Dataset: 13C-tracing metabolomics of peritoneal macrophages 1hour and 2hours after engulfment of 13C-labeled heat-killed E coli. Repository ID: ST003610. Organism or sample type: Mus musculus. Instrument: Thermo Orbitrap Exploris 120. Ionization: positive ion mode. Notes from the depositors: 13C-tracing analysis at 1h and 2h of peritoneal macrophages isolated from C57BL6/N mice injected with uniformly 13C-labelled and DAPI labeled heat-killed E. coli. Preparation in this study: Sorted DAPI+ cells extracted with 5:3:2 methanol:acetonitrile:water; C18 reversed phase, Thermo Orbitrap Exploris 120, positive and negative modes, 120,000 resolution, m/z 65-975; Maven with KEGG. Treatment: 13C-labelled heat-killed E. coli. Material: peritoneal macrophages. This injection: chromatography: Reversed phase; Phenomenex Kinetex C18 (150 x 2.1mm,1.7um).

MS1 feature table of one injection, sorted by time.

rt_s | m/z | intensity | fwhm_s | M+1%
128 | 422.324 | 1.4e5 | 2 | -
128 | 412.382 | 1.1e5 | 2 | -
128 | 444.296 | 7.9e4 | 12 | -
129 | 759.573 | 5.0e5 | 19 | -
129 | 461.327 | 4.9e5 | 2 | 42
129 | 463.805 | 2.8e5 | 2 | 46
129 | 413.288 | 2.2e5 | 2 | -
129 | 367.248 | 1.4e5 | 11 | -
129 | 722.511 | 1.4e5 | 15 | -
129 | 183.174 | 1.1e5 | 7 | -
129 | 659.482 | 8.5e4 | 3 | -
129 | 335.306 | 7.7e4 | 10 | -
129 | 778.575 | 6.0e4 | 5 | -
129 | 793.559 | 5.6e4 | 4 | -
129 | 439.314 | 5.1e5 | 2 | 62
129 | 335.219 | 4.1e5 | 4 | 21
129 | 526.293 | 2.8e5 | 3 | 30
129 | 441.792 | 2.7e5 | 2 | 50
129 | 790.538 | 1.3e5 | 17 | -
129 | 860.594 | 1.2e5 | 2 | -
129 | 406.338 | 1.1e5 | 19 | -
129 | 358.296 | 1.1e5 | 6 | -
129 | 721.594 | 1.0e5 | 25 | -
129 | 330.264 | 9.2e4 | 3 | -
129 | 476.374 | 7.5e4 | 2 | -
129 | 425.290 | 7.3e4 | 2 | -
129 | 417.301 | 3.8e5 | 2 | 42
129 | 419.779 | 2.9e5 | 2 | 47
129 | 816.569 | 2.3e5 | 2 | 51
129 | 398.842 | 2.2e5 | 17 | -
129 | 397.765 | 1.9e5 | 2 | -
129 | 137.133 | 1.0e5 | 2 | -
129 | 461.252 | 1.0e5 | 10 | -
129 | 344.289 | 6.3e4 | 9 | -
129 | 343.211 | 6.2e4 | 2 | -
130 | 772.542 | 4.7e5 | 2 | 39
130 | 250.119 | 1.4e5 | 1 | -
130 | 777.497 | 1.2e5 | 1 | -
130 | 283.175 | 1.1e5 | 3 | -
130 | 395.288 | 1.1e5 | 1 | -
130 | 468.309 | 1.1e5 | 2 | -
130 | 422.259 | 5.4e4 | 4 | -
130 | 728.516 | 7.3e5 | 2 | 37
130 | 101.071 | 6.6e5 | 3 | -
130 | 140.082 | 6.1e5 | 2 | -
130 | 212.201 | 2.4e5 | 1 | -
130 | 115.050 | 2.2e5 | 3 | -
130 | 835.667 | 2.0e5 | 37 | -
130 | 733.472 | 1.9e5 | 2 | 49
130 | 125.071 | 1.3e5 | 6 | -
130 | 465.282 | 1.3e5 | 12 | -
130 | 451.267 | 1.1e5 | 14 | -
130 | 86.080 | 8.3e4 | 2 | -
130 | 502.293 | 9.8e5 | 2 | 35
130 | 524.275 | 1.5e5 | 2 | -
130 | 323.222 | 1.3e5 | 7 | -
130 | 401.230 | 1.0e5 | 9 | -
130 | 833.651 | 8.7e4 | 20 | -
130 | 470.311 | 7.6e4 | 8 | -
130 | 183.138 | 6.1e4 | 5 | -
130 | 459.236 | 6.1e4 | 2 | -
130 | 207.174 | 5.8e4 | 3 | -
130 | 453.283 | 5.5e4 | 4 | -
130 | 684.490 | 9.8e5 | 2 | 37
130 | 645.419 | 3.6e5 | 2 | 31
130 | 391.246 | 3.0e5 | 12 | 25
130 | 689.445 | 2.9e5 | 2 | 35
130 | 381.330 | 2.0e5 | 20 | -
130 | 421.256 | 1.8e5 | 11 | -
130 | 702.544 | 1.4e5 | 17 | -
130 | 209.154 | 1.2e5 | 2 | -
130 | 820.623 | 8.7e4 | 15 | -
130 | 396.274 | 8.0e4 | 9 | -
130 | 521.309 | 7.5e4 | 6 | -
130 | 342.264 | 5.4e4 | 2 | -
131 | 191.143 | 1.7e5 | 2 | -
131 | 398.290 | 1.4e5 | 10 | -
131 | 370.368 | 1.3e5 | 2 | -
131 | 479.298 | 1.1e5 | 9 | -
131 | 423.273 | 1.1e5 | 12 | -
131 | 763.605 | 1.1e5 | 23 | -
131 | 345.204 | 1.0e5 | 4 | -
131 | 475.267 | 9.1e4 | 10 | -
131 | 386.327 | 5.7e4 | 4 | -
131 | 601.393 | 3.8e5 | 2 | 30
131 | 435.272 | 2.4e5 | 10 | -
131 | 403.245 | 2.4e5 | 7 | -
131 | 394.277 | 2.2e5 | 2 | -
131 | 389.230 | 1.9e5 | 11 | -
131 | 463.267 | 1.3e5 | 12 | -
131 | 323.258 | 1.3e5 | 9 | -
131 | 477.283 | 1.2e5 | 9 | -
131 | 478.294 | 1.1e5 | 2 | -
131 | 235.133 | 9.6e4 | 1 | -
131 | 828.552 | 8.0e4 | 15 | -
131 | 746.571 | 7.7e4 | 12 | -
131 | 239.149 | 7.5e4 | 2 | -
131 | 460.232 | 7.1e4 | 1 | -
131 | 332.331 | 5.0e5 | 3 | 27
131 | 428.373 | 4.9e5 | 4 | -
131 | 557.366 | 4.0e5 | 2 | 28
131 | 379.246 | 3.6e5 | 4 | 24
131 | 286.310 | 2.9e5 | 5 | 26
131 | 381.262 | 2.9e5 | 5 | 24
131 | 297.242 | 2.4e5 | 4 | -
131 | 288.253 | 1.5e5 | 2 | -
131 | 368.279 | 1.2e5 | 6 | -
131 | 402.321 | 6.8e4 | 4 | -
131 | 397.333 | 6.5e4 | 4 | -
131 | 508.385 | 8.6e5 | 2 | 30
131 | 347.219 | 3.4e5 | 4 | 22
131 | 513.340 | 2.8e5 | 2 | 33
131 | 325.237 | 2.6e5 | 3 | -
131 | 339.253 | 2.2e5 | 5 | -
131 | 183.080 | 1.6e5 | 1 | -
131 | 356.280 | 1.5e5 | 6 | -
131 | 637.469 | 1.4e5 | 3 | 49
131 | 307.227 | 1.4e5 | 5 | -
131 | 374.290 | 1.2e5 | 4 | -
131 | 431.241 | 1.1e5 | 10 | -
131 | 294.939 | 8.3e4 | 38 | -
131 | 657.325 | 7.9e4 | 4 | -
131 | 119.086 | 7.6e4 | 2 | -
131 | 394.265 | 7.2e4 | 5 | -
132 | 464.358 | 6.7e5 | 2 | 27
132 | 361.235 | 2.9e5 | 6 | 25
132 | 307.188 | 2.7e5 | 2 | -
132 | 469.314 | 2.4e5 | 2 | -
132 | 373.235 | 1.4e5 | 8 | -
132 | 452.374 | 1.4e5 | 2 | -
132 | 781.556 | 1.2e5 | 20 | -
132 | 337.105 | 8.9e4 | 1 | -
132 | 420.332 | 3.7e5 | 2 | 29
132 | 351.253 | 2.1e5 | 8 | -
132 | 337.236 | 1.6e5 | 14 | -
132 | 425.288 | 1.5e5 | 4 | -
132 | 376.306 | 1.5e5 | 2 | -
132 | 430.316 | 1.5e5 | 10 | -
132 | 428.301 | 1.5e5 | 11 | -
132 | 727.547 | 1.4e5 | 14 | -
132 | 359.219 | 1.3e5 | 6 | -
132 | 302.233 | 1.1e5 | 2 | -
132 | 472.327 | 9.3e4 | 10 | -
132 | 519.293 | 7.2e4 | 8 | -
132 | 530.324 | 7.1e4 | 2 | -
132 | 442.316 | 1.6e5 | 14 | -
132 | 429.377 | 1.4e5 | 3 | -
132 | 440.301 | 1.2e5 | 10 | -
132 | 129.066 | 7.2e4 | 2 | -
132 | 507.293 | 6.6e4 | 12 | -
132 | 227.201 | 6.3e4 | 5 | -
132 | 430.353 | 5.4e4 | 2 | -
133 | 568.340 | 4.2e5 | 2 | 34
133 | 370.295 | 3.8e5 | 4 | 27
133 | 566.322 | 2.4e5 | 4 | 33
133 | 281.248 | 1.6e5 | 6 | -
133 | 279.232 | 1.2e5 | 9 | -
133 | 424.306 | 1.1e5 | 8 | -
133 | 748.528 | 1.0e5 | 16 | -
133 | 507.329 | 1.0e5 | 16 | -
133 | 706.595 | 8.8e4 | 18 | -
133 | 319.263 | 7.1e4 | 9 | -
133 | 337.274 | 2.5e5 | 8 | 27
133 | 428.337 | 2.2e5 | 12 | -
133 | 433.256 | 1.9e5 | 10 | -
133 | 383.279 | 1.8e5 | 5 | -
133 | 400.306 | 1.7e5 | 6 | -
133 | 309.243 | 1.4e5 | 4 | -
133 | 299.258 | 1.4e5 | 2 | -
133 | 590.322 | 9.2e4 | 2 | -
133 | 375.251 | 4.9e5 | 6 | 22
133 | 746.607 | 4.4e5 | 26 | 52
133 | 405.261 | 3.4e5 | 8 | 28
133 | 372.311 | 2.9e5 | 3 | 25
133 | 726.543 | 2.8e5 | 17 | -
133 | 193.122 | 2.6e5 | 2 | -
133 | 335.258 | 1.2e5 | 9 | -
133 | 415.246 | 1.1e5 | 9 | -
133 | 772.622 | 1.0e5 | 20 | -
133 | 716.523 | 9.1e4 | 16 | -
133 | 371.279 | 9.1e4 | 10 | -
133 | 311.294 | 8.0e4 | 2 | -
133 | 816.553 | 7.8e4 | 11 | -
133 | 195.993 | 6.8e4 | 4 | -
133 | 199.169 | 6.7e4 | 4 | -
133 | 119.082 | 6.7e4 | 3 | -
133 | 439.305 | 6.4e4 | 8 | -
133 | 131.082 | 6.2e4 | 2 | -
133 | 813.685 | 9.3e5 | 24 | -
133 | 680.481 | 8.9e5 | 9 | 46
133 | 663.454 | 7.2e5 | 8 | 48
133 | 685.436 | 6.2e5 | 8 | 50
133 | 349.235 | 4.0e5 | 2 | 20
133 | 766.575 | 3.7e5 | 12 | -
133 | 353.269 | 3.5e5 | 6 | 23
133 | 796.586 | 3.5e5 | 31 | -
133 | 788.617 | 3.1e5 | 24 | 56
133 | 530.288 | 2.8e5 | 2 | 38
133 | 393.262 | 2.7e5 | 10 | -
133 | 753.563 | 2.6e5 | 17 | 26
133 | 780.552 | 2.6e5 | 18 | -
133 | 327.253 | 2.4e5 | 2 | -
133 | 447.272 | 2.4e5 | 12 | -
133 | 762.602 | 2.2e5 | 24 | -
133 | 744.555 | 1.8e5 | 10 | -
133 | 395.279 | 1.7e5 | 8 | -
133 | 494.325 | 1.7e5 | 3 | -
133 | 776.560 | 1.6e5 | 16 | -
133 | 201.185 | 1.4e5 | 1 | -
133 | 149.060 | 1.4e5 | 2 | -
133 | 429.261 | 1.4e5 | 8 | -
133 | 720.556 | 8.7e4 | 24 | -
133 | 385.332 | 7.7e4 | 4 | -
133 | 778.576 | 7.6e4 | 9 | -
133 | 535.325 | 6.8e4 | 7 | -
133 | 319.225 | 6.6e4 | 7 | -
133 | 487.267 | 6.2e4 | 2 | -
134 | 720.591 | 2.4e5 | 23 | -
134 | 445.256 | 1.4e5 | 10 | -
134 | 615.455 | 1.3e5 | 4 | 76
134 | 437.288 | 1.2e5 | 12 | -
134 | 372.347 | 1.1e5 | 3 | -
134 | 816.705 | 8.6e4 | 19 | -
134 | 766.539 | 8.1e4 | 8 | -
134 | 450.292 | 7.3e4 | 4 | -
134 | 547.325 | 7.0e4 | 8 | -
134 | 269.211 | 6.5e4 | 4 | -
134 | 172.956 | 6.2e4 | 3 | -
134 | 725.532 | 3.5e5 | 17 | -
134 | 444.332 | 2.0e5 | 5 | -
134 | 487.363 | 1.7e5 | 2 | -
134 | 459.272 | 1.2e5 | 11 | -
134 | 483.350 | 1.2e5 | 3 | -
134 | 178.109 | 1.0e5 | 7 | -
134 | 486.343 | 1.0e5 | 13 | -
134 | 495.329 | 9.5e4 | 5 | -
134 | 509.346 | 7.8e4 | 6 | -
134 | 119.014 | 7.1e4 | 4 | -
134 | 723.514 | 5.9e4 | 15 | -
134 | 481.315 | 5.8e4 | 2 | -
134 | 488.367 | 7.1e5 | 2 | -
134 | 520.340 | 3.9e5 | 3 | 43
134 | 485.357 | 3.8e5 | 2 | -
134 | 379.283 | 2.8e5 | 12 | -
134 | 417.261 | 2.2e5 | 13 | -
134 | 321.242 | 1.6e5 | 4 | -
134 | 412.306 | 1.5e5 | 11 | -
134 | 491.298 | 1.4e5 | 9 | -
134 | 456.332 | 1.3e5 | 11 | -
134 | 484.353 | 1.3e5 | 2 | -
134 | 542.322 | 1.3e5 | 2 | -
134 | 510.350 | 1.2e5 | 2 | -
134 | 458.348 | 1.1e5 | 14 | -
134 | 747.513 | 8.2e4 | 11 | -
134 | 112.520 | 8.2e4 | 6 | -
134 | 814.634 | 7.5e4 | 12 | -
134 | 427.305 | 7.4e4 | 5 | -
134 | 818.607 | 7.2e4 | 6 | -
134 | 798.591 | 6.3e4 | 1 | -
134 | 448.275 | 6.2e4 | 5 | -
134 | 449.288 | 3.0e5 | 8 | -
134 | 486.360 | 2.6e5 | 2 | -
134 | 110.522 | 2.3e5 | 1 | -
134 | 836.670 | 1.1e5 | 15 | -
134 | 745.558 | 9.1e4 | 8 | -
134 | 484.327 | 8.6e4 | 9 | -
134 | 471.272 | 6.1e4 | 2 | -
134 | 533.309 | 6.0e4 | 7 | -
134 | 436.276 | 5.5e4 | 1 | -
135 | 433.292 | 3.0e5 | 15 | -
135 | 281.295 | 2.1e5 | 5 | -
135 | 396.311 | 2.1e5 | 5 | 28
135 | 426.321 | 1.8e5 | 8 | 44
135 | 451.304 | 1.7e5 | 10 | -
135 | 767.578 | 1.6e5 | 13 | -
135 | 461.288 | 1.5e5 | 12 | -
135 | 774.542 | 1.1e5 | 20 | -
135 | 489.283 | 1.1e5 | 12 | -
135 | 682.487 | 1.0e5 | 9 | -
135 | 498.343 | 9.2e4 | 10 | -
135 | 500.358 | 9.1e4 | 13 | -
135 | 788.558 | 8.8e4 | 12 | -
135 | 702.214 | 8.7e4 | 3 | -
135 | 385.295 | 6.3e4 | 5 | -
135 | 141.102 | 5.5e4 | 5 | -
135 | 724.528 | 8.2e5 | 15 | -
135 | 419.277 | 3.0e5 | 15 | -
135 | 407.278 | 1.9e5 | 11 | -
135 | 477.319 | 1.7e5 | 14 | -
135 | 238.217 | 1.4e5 | 2 | -
135 | 472.363 | 1.3e5 | 8 | -
135 | 473.288 | 1.2e5 | 14 | -
135 | 493.314 | 1.0e5 | 14 | -
135 | 482.347 | 1.0e5 | 15 | -
135 | 454.316 | 9.4e4 | 11 | -
135 | 742.539 | 8.4e4 | 15 | -
135 | 453.320 | 8.2e4 | 10 | -
135 | 380.287 | 8.0e4 | 3 | -
135 | 852.552 | 7.6e4 | 11 | -
135 | 140.068 | 7.2e4 | 7 | -
135 | 430.353 | 6.9e4 | 7 | -
135 | 440.410 | 6.6e4 | 2 | -
135 | 255.232 | 6.4e4 | 2 | -
135 | 361.274 | 6.0e4 | 2 | -
135 | 512.358 | 5.6e4 | 9 | -
135 | 700.573 | 7.7e5 | 6 | 39
135 | 722.555 | 6.0e5 | 5 | 47
135 | 708.512 | 3.8e5 | 10 | 49
135 | 401.266 | 2.6e5 | 9 | -
135 | 431.277 | 2.2e5 | 13 | 30
135 | 414.321 | 1.8e5 | 17 | -
135 | 593.442 | 1.8e5 | 4 | 67
135 | 505.314 | 1.3e5 | 12 | -
135 | 438.321 | 9.7e4 | 7 | -
135 | 517.314 | 7.1e4 | 4 | -
135 | 399.358 | 5.9e4 | 1 | -
135 | 561.340 | 5.8e4 | 4 | -
136 | 363.251 | 2.8e5 | 9 | -
136 | 479.335 | 1.6e5 | 5 | -
136 | 397.295 | 1.2e5 | 15 | -
136 | 730.539 | 9.7e4 | 22 | -
136 | 392.286 | 7.7e4 | 1 | -
136 | 445.120 | 6.3e4 | 3 | -
136 | 563.356 | 6.2e4 | 5 | -
136 | 251.128 | 2.6e5 | 2 | -
136 | 341.269 | 1.5e5 | 3 | -
136 | 386.327 | 1.1e5 | 4 | -
136 | 272.222 | 9.2e4 | 1 | -
136 | 595.920 | 8.8e4 | 2 | -
136 | 99.056 | 1.0e6 | 4 | -
136 | 407.183 | 1.9e5 | 1 | -
136 | 416.373 | 1.3e5 | 4 | -
136 | 319.224 | 1.3e5 | 3 | -
136 | 468.332 | 1.0e5 | 11 | -
136 | 385.235 | 9.0e4 | 2 | -
136 | 549.340 | 6.1e4 | 6 | -
136 | 463.303 | 1.8e5 | 11 | -
136 | 746.510 | 1.5e5 | 16 | -
136 | 440.337 | 1.4e5 | 12 | -
136 | 197.154 | 1.0e5 | 4 | -
136 | 459.438 | 9.1e4 | 3 | -
136 | 443.277 | 8.3e4 | 14 | -
136 | 342.300 | 8.1e4 | 1 | -
136 | 96.056 | 6.2e4 | 2 | -
136 | 467.102 | 5.8e4 | 3 | -
137 | 398.327 | 3.3e5 | 10 | -
137 | 393.299 | 1.8e5 | 15 | -
137 | 209.154 | 1.5e5 | 2 | -
137 | 112.520 | 1.0e5 | 2 | -
137 | 434.296 | 8.9e4 | 16 | -
137 | 797.589 | 2.2e5 | 22 | -
137 | 571.429 | 2.2e5 | 3 | 70
137 | 833.587 | 2.1e5 | 37 | -
137 | 110.522 | 2.1e5 | 2 | -
137 | 812.608 | 2.0e5 | 38 | -
137 | 620.380 | 1.3e5 | 6 | -
137 | 792.555 | 1.0e5 | 21 | -
137 | 353.305 | 8.4e4 | 2 | -
137 | 142.134 | 7.1e4 | 4 | -
137 | 382.316 | 6.9e4 | 1 | -
137 | 388.306 | 5.8e4 | 3 | -
137 | 111.522 | 2.9e5 | 15 | -
137 | 243.136 | 2.3e5 | 1 | -
137 | 299.219 | 1.1e5 | 2 | -
137 | 338.290 | 1.1e5 | 2 | -
137 | 493.351 | 9.8e4 | 17 | -
137 | 519.330 | 9.5e4 | 13 | -
137 | 321.264 | 8.7e4 | 1 | -
137 | 770.565 | 8.4e4 | 24 | -
138 | 126.103 | 1.1e6 | 5 | -
138 | 87.092 | 1.1e6 | 4 | -
138 | 97.076 | 6.1e5 | 5 | -
138 | 122.071 | 4.0e5 | 6 | -
138 | 267.172 | 3.8e5 | 2 | -
138 | 138.103 | 3.0e5 | 6 | -
138 | 387.251 | 2.7e5 | 3 | 33
138 | 131.082 | 1.4e5 | 2 | -
138 | 98.072 | 1.3e5 | 7 | -
138 | 279.232 | 8.3e4 | 4 | -
138 | 70.065 | 8.1e4 | 5 | -
138 | 355.284 | 7.7e5 | 2 | 24
138 | 365.269 | 3.7e5 | 2 | 21
138 | 382.295 | 1.7e5 | 2 | -
138 | 718.539 | 1.2e5 | 26 | -
138 | 570.355 | 1.1e5 | 4 | -
138 | 347.256 | 6.4e4 | 8 | -
138 | 408.310 | 6.3e4 | 3 | -
138 | 307.263 | 5.4e4 | 1 | -
138 | 357.300 | 5.4e4 | 3 | -
138 | 372.311 | 3.7e5 | 2 | 25
138 | 235.169 | 3.6e5 | 1 | -
138 | 410.326 | 2.4e5 | 6 | 32
138 | 309.279 | 1.4e5 | 3 | -
138 | 219.196 | 9.4e4 | 2 | -
138 | 205.017 | 8.4e4 | 14 | -
138 | 457.293 | 8.1e4 | 15 | -
138 | 401.346 | 6.6e4 | 2 | -
138 | 798.592 | 5.9e4 | 2 | -
138 | 458.436 | 5.8e4 | 2 | -
138 | 530.325 | 2.2e5 | 3 | 54
